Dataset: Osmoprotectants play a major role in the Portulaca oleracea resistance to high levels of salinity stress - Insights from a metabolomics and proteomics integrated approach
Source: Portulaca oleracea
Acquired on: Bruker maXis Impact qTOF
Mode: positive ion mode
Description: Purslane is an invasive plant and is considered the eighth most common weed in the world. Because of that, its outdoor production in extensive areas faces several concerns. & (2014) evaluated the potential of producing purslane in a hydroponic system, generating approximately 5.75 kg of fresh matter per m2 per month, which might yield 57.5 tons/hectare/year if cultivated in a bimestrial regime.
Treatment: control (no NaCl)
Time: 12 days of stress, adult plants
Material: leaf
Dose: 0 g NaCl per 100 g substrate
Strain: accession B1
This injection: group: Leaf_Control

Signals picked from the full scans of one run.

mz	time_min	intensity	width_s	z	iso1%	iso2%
612.8	0.95	1.8e3	2	-	-	-
173.0	0.95	1.4e3	2	-	-	-
445.8	0.96	1.5e3	2	-	-	-
641.8	0.97	2.3e3	2	-	-	-
253.1	0.97	2.8e3	3	-	-	-
527.9	0.98	2.0e3	2	-	-	-
120.1	0.98	1.7e3	2	-	-	-
203.0	0.98	1.7e3	2	-	-	-
220.0	0.98	2.4e3	7	-	-	-
429.9	0.98	2.4e3	4	-	-	-
91.0	0.98	1.8e3	3	-	-	-
133.0	0.98	1.6e3	2	-	-	-
223.1	0.99	2.4e3	4	-	-	-
175.0	0.99	2.1e3	4	-	-	-
294.0	0.99	1.6e3	1	-	-	-
113.0	1.00	2.7e3	2	-	-	-
338.0	1.00	2.5e3	4	-	-	-
324.0	1.01	2.7e3	3	-	-	-
212.1	1.02	1.8e3	4	-	-	-
271.1	1.02	1.5e3	3	-	-	-
217.1	1.02	1.3e3	3	-	-	-
115.0	1.02	2.0e3	4	-	-	-
233.1	1.03	2.3e3	6	-	-	-
210.1	1.05	3.0e3	5	-	-	-
119.1	1.07	1.8e3	3	-	-	-
262.0	1.10	2.0e3	8	-	-	-
240.1	1.10	1.4e3	2	-	-	-
350.0	1.15	1.9e3	4	-	-	-
466.0	1.15	1.1e3	3	-	-	-
471.1	1.15	3.0e3	4	-	-	-
405.0	1.17	2.7e3	3	-	-	-
143.0	1.17	2.5e3	7	-	-	-
129.0	1.17	1.8e3	5	-	-	-
255.1	1.18	3.0e3	3	-	-	-
119.1	1.18	1.9e3	6	-	-	-
115.0	1.18	1.3e3	3	-	-	-
302.1	1.18	3.0e3	1	-	-	-
307.1	1.18	1.9e3	4	-	-	-
123.1	1.19	3.0e3	3	-	-	-
259.1	1.19	2.6e3	3	-	-	-
381.1	1.19	1.4e3	4	-	-	-
225.1	1.19	1.9e3	10	-	-	-
180.1	1.19	1.8e3	3	-	-	-
285.3	1.19	1.7e3	3	-	-	-
441.1	1.19	1.6e3	2	-	-	-
738.2	1.20	2.5e3	3	-	-	-
315.1	1.20	2.3e3	3	-	-	-
97.0	1.20	1.8e3	3	-	-	-
187.1	1.20	1.4e3	2	-	-	-
289.1	1.21	2.7e3	3	-	-	-
85.0	1.21	1.9e3	2	-	-	-
783.2	1.21	1.6e3	3	-	-	-
608.2	1.21	1.3e3	2	-	-	-
343.1	1.21	2.9e3	3	-	-	-
193.0	1.21	2.2e3	7	-	-	-
198.1	1.22	2.0e3	3	-	-	-
332.2	1.22	1.8e3	2	-	-	-
175.0	1.22	1.5e3	6	-	-	-
102.1	1.22	1.2e3	4	-	-	-
142.0	1.24	1.6e3	5	-	-	-
210.1	1.26	1.6e3	4	-	-	-
471.1	1.26	1.3e3	2	-	-	-
263.0	1.27	1.4e3	3	-	-	-
289.1	1.33	1.7e3	3	-	-	-
381.1	1.34	1.2e3	2	-	-	-
361.2	1.34	1.6e3	2	-	-	-
127.0	1.36	1.9e3	4	-	-	-
291.0	1.44	1.6e3	4	-	-	-
119.1	1.46	1.5e3	19	-	-	-
340.1	1.46	2.8e3	10	-	-	-
99.0	1.46	1.3e3	2	-	-	-
293.0	1.47	2.1e3	5	-	-	-
215.0	1.48	2.6e3	5	-	-	-
193.0	1.48	2.4e3	5	-	-	-
336.0	1.49	1.7e3	4	-	-	-
129.0	1.50	2.8e3	5	-	-	-
163.1	1.55	1.9e3	3	-	-	-
265.1	1.59	2.8e3	6	-	-	-
219.1	1.62	1.3e3	4	-	-	-
203.0	1.63	1.3e3	2	-	-	-
163.1	1.70	2.4e3	5	-	-	-
505.2	1.71	2.0e3	3	-	-	-
558.1	1.71	1.9e3	4	-	-	-
662.2	1.74	2.3e3	5	-	-	-
225.1	1.75	1.4e3	5	-	-	-
189.0	1.76	2.3e3	6	-	-	-
203.0	1.77	1.4e3	14	-	-	-
142.0	1.84	1.6e3	26	-	-	-
119.1	1.85	1.7e3	27	-	-	-
622.2	1.92	2.2e3	10	-	-	-
203.0	2.00	1.6e3	3	-	-	-
159.0	2.12	1.2e3	2	-	-	-
291.1	2.13	1.4e3	8	-	-	-
142.0	2.14	1.8e3	7	-	-	-
177.0	2.16	1.4e3	2	-	-	-
203.0	2.17	1.8e3	3	-	-	-
225.1	2.18	1.2e3	4	-	-	-
285.3	2.19	1.1e3	4	-	-	-
203.0	2.22	1.6e3	2	-	-	-
142.0	2.24	1.6e3	8	-	-	-
159.0	2.41	1.6e3	2	-	-	-
216.0	2.49	1.9e3	11	-	-	-
441.0	2.50	2.4e3	10	-	-	-
535.9	2.50	2.0e3	3	-	-	-
403.1	2.51	1.5e3	6	-	-	-
395.0	2.51	1.9e3	9	-	-	-
392.0	2.52	1.5e3	4	-	-	-
140.0	2.54	2.9e3	8	-	-	-
177.0	2.54	1.9e3	5	-	-	-
404.0	2.54	2.4e3	6	-	-	-
115.0	2.55	1.5e3	4	-	-	-
594.1	2.55	1.1e3	3	-	-	-
647.0	2.56	2.8e3	9	-	-	-
631.0	2.56	2.2e3	9	-	-	-
630.0	2.58	2.3e3	9	-	-	-
119.1	2.58	1.5e3	3	-	-	-
615.0	2.60	2.2e3	11	-	-	-
231.0	2.60	2.8e3	12	-	-	-
292.0	2.63	2.2e3	12	-	-	-
137.1	2.64	2.3e3	7	-	-	-
169.0	2.74	1.8e3	5	-	-	-
285.3	2.75	1.1e3	6	-	-	-
243.0	2.78	1.6e3	7	-	-	-
321.1	2.81	1.4e3	4	-	-	-
177.0	2.87	1.4e3	2	-	-	-
203.0	2.87	1.3e3	3	-	-	-
225.1	2.91	1.3e3	4	-	-	-
119.1	2.92	1.8e3	14	-	-	-
103.1	2.95	2.5e3	247	-	-	-
142.0	2.96	1.5e3	12	-	-	-
215.0	3.00	1.2e3	3	-	-	-
175.0	3.01	1.5e3	4	-	-	-
119.1	3.07	1.8e3	3	-	-	-
142.0	3.09	1.5e3	4	-	-	-
177.0	3.12	1.3e3	3	-	-	-
203.0	3.14	1.2e3	3	-	-	-
180.1	3.16	1.6e3	7	-	-	-
225.1	3.19	1.5e3	4	-	-	-
175.0	3.24	1.2e3	3	-	-	-
119.1	3.27	1.9e3	11	-	-	-
142.0	3.27	1.5e3	16	-	-	-
225.1	3.39	1.4e3	3	-	-	-
225.1	3.47	1.4e3	5	-	-	-
177.0	3.47	1.3e3	2	-	-	-
142.0	3.51	1.3e3	4	-	-	-
138.1	3.62	2.0e3	9	-	-	-
86.1	3.63	2.3e3	9	-	-	-
119.1	3.63	1.5e3	13	-	-	-
203.0	3.65	1.4e3	4	-	-	-
159.0	3.66	1.7e3	3	-	-	-
285.3	3.67	1.6e3	2	-	-	-
622.2	3.75	1.5e3	7	-	-	-
203.0	3.82	1.3e3	3	-	-	-
119.1	3.83	1.6e3	6	-	-	-
203.0	3.89	1.5e3	2	-	-	-
119.1	3.92	1.2e3	5	-	-	-
142.0	4.05	1.5e3	7	-	-	-
142.0	4.11	1.8e3	3	-	-	-
119.1	4.17	1.5e3	9	-	-	-
119.1	4.21	1.3e3	4	-	-	-
119.1	4.32	1.4e3	3	-	-	-
142.0	4.33	1.4e3	4	-	-	-
225.1	4.41	1.6e3	6	-	-	-
119.1	4.41	1.6e3	6	-	-	-
203.0	4.42	1.1e3	2	-	-	-
142.0	4.45	1.5e3	6	-	-	-
203.0	4.59	1.5e3	3	-	-	-
142.0	4.81	1.4e3	3	-	-	-
102.1	4.86	2.0e3	6	-	-	-
123.1	4.87	2.0e3	3	-	-	-
119.1	4.87	1.5e3	5	-	-	-
142.0	4.89	1.2e3	3	-	-	-
102.1	4.89	2.2e3	2	-	-	-
102.1	4.92	2.1e3	2	-	-	-
650.2	4.92	2.0e3	3	-	-	-
102.1	4.97	1.3e3	2	-	-	-
102.1	5.00	1.3e3	3	-	-	-
119.1	5.06	1.8e3	4	-	-	-
537.1	5.09	2.2e3	6	-	-	-
301.1	5.13	1.7e3	2	-	-	-
782.3	5.14	3.0e3	2	-	-	-
102.1	5.15	1.2e3	2	-	-	-
166.1	5.16	2.5e3	5	-	-	-
650.2	5.23	1.8e3	3	-	-	-
102.1	5.23	1.2e3	3	-	-	-
195.1	5.27	1.6e3	17	-	-	-
119.1	5.27	1.5e3	10	-	-	-
669.2	5.35	1.3e3	2	-	-	-
704.2	5.37	1.4e3	3	-	-	-
203.0	5.39	1.3e3	2	-	-	-
782.3	5.44	1.6e3	2	-	-	-
664.2	5.44	1.5e3	3	-	-	-
225.1	5.45	1.9e3	13	-	-	-
102.1	5.48	1.5e3	7	-	-	-
88.1	5.51	2.1e3	5	-	-	-
105.0	5.55	1.3e3	3	-	-	-
237.1	5.60	1.7e3	2	-	-	-
473.2	5.60	2.7e3	3	-	-	-
311.1	5.62	2.1e3	2	-	-	-
119.1	5.62	1.5e3	9	-	-	-
